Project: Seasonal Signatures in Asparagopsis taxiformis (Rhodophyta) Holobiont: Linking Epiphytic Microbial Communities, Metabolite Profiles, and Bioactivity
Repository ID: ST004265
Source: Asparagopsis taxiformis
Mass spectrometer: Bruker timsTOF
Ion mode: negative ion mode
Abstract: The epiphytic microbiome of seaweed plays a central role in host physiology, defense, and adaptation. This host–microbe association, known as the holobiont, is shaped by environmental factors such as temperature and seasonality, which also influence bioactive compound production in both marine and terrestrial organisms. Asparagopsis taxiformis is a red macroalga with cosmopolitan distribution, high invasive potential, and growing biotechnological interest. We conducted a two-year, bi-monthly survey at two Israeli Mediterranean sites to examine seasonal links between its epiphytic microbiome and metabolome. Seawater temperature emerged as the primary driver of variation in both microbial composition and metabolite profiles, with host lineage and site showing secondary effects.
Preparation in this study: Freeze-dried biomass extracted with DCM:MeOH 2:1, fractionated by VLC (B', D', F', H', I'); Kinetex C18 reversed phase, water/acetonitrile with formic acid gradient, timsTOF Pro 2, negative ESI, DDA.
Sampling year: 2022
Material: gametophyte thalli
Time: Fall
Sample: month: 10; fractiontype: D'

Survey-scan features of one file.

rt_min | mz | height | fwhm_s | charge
14.30 | 199.1707 | 3.7e3 | 6 | -
14.30 | 216.8541 | 2.1e3 | 59 | -
14.32 | 130.9444 | 1.6e3 | 26 | -
14.32 | 170.8452 | 1.5e3 | 29 | -
14.32 | 158.9395 | 1.2e3 | 9 | -
14.35 | 383.1754 | 1.4e3 | 15 | -
14.37 | 419.1510 | 3.6e3 | 16 | -
14.37 | 421.1493 | 1.6e3 | 10 | -
14.37 | 325.3116 | 1.5e3 | 20 | -
14.39 | 409.2650 | 3.0e3 | 36 | -
14.39 | 642.5756 | 2.1e3 | 30 | -
14.41 | 533.4064 | 6.0e3 | 33 | -
14.41 | 467.2312 | 2.7e3 | 31 | -
14.41 | 533.3516 | 2.7e3 | 32 | -
14.41 | 256.8469 | 2.1e3 | 54 | -
14.41 | 475.3864 | 1.6e3 | 26 | -
14.41 | 276.7996 | 1.4e3 | 10 | -
14.42 | 408.2678 | 7.7e3 | 36 | -
14.42 | 687.5784 | 2.8e3 | 25 | 1
14.42 | 228.8330 | 1.8e3 | 33 | -
14.42 | 465.2243 | 1.7e3 | 31 | -
14.44 | 330.2911 | 4.4e3 | 32 | -
14.44 | 375.2935 | 2.9e3 | 25 | -
14.44 | 704.2996 | 1.7e3 | 16 | -
14.44 | 216.8332 | 1.7e3 | 15 | -
14.44 | 617.4820 | 1.7e3 | 26 | -
14.46 | 474.3878 | 4.6e3 | 34 | -
14.46 | 641.5732 | 3.4e3 | 31 | -
14.46 | 510.3646 | 2.7e3 | 26 | -
14.46 | 429.2476 | 2.3e3 | 47 | -
14.46 | 682.3332 | 2.1e3 | 22 | -
14.46 | 327.1799 | 1.2e3 | 13 | -
14.47 | 701.5936 | 5.5e3 | 34 | 1
14.47 | 445.2396 | 4.7e3 | 26 | 1
14.47 | 390.3122 | 4.5e3 | 35 | -
14.47 | 213.1865 | 2.3e3 | 5 | -
14.47 | 449.2945 | 1.8e3 | 26 | -
14.49 | 519.3909 | 3.5e3 | 24 | 1
14.49 | 174.8873 | 2.7e3 | 39 | -
14.49 | 174.8410 | 1.3e3 | 21 | -
